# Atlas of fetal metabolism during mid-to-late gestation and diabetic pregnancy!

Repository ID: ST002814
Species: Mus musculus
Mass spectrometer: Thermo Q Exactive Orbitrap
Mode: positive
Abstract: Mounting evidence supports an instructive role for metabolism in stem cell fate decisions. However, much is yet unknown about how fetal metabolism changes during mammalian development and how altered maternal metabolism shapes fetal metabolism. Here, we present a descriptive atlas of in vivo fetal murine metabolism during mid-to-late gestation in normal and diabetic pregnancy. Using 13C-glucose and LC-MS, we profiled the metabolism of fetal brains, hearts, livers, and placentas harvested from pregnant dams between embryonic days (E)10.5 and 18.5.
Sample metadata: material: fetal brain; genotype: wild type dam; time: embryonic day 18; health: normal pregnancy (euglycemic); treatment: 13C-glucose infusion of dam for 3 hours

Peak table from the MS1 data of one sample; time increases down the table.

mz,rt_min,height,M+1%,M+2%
167.1541,0.18,2.3e4,-,-
212.1341,0.35,1.2e4,-,-
187.0711,0.35,3.6e3,-,-
212.0513,0.47,1.4e4,-,-
212.1205,0.47,6.8e3,-,-
244.2266,0.53,4.9e3,-,-
426.1632,0.53,4.6e3,-,-
204.1593,0.53,3.6e3,-,-
212.1737,0.58,3.7e4,-,-
215.1571,0.64,5.1e3,-,-
212.0907,0.70,1.3e5,-,-
212.1083,0.70,1.7e4,-,-
335.1569,0.70,5.9e3,-,-
230.1172,0.70,5.4e3,-,-
299.1597,0.70,5.4e3,-,-
158.1731,0.70,4.9e3,-,-
251.1272,0.70,4.6e3,-,-
262.1237,0.70,4.5e3,-,-
338.3409,0.70,4.2e3,-,-
278.0834,0.75,5.1e3,-,-
194.1288,0.75,3.8e3,-,-
104.0744,0.81,4.5e3,-,-
294.1328,0.81,3.9e3,-,-
241.1443,0.81,3.8e3,-,-
433.0412,0.93,5.3e3,-,-
212.1255,0.98,4.8e4,-,-
212.0740,0.98,9.2e3,-,-
234.0367,0.98,5.6e3,-,-
167.1469,0.98,4.4e3,-,-
182.0479,0.98,3.8e3,-,-
164.1279,0.98,3.8e3,-,-
462.1445,0.98,3.7e3,-,-
118.0907,0.98,3.6e3,-,-
212.1284,1.04,8.2e4,7,-
118.1002,1.04,6.5e3,-,-
234.1154,1.04,5.6e3,-,-
203.9556,1.04,5.1e3,-,-
391.9597,1.09,8.0e3,-,-
405.2218,1.09,5.2e3,-,-
370.1851,1.09,4.4e3,-,-
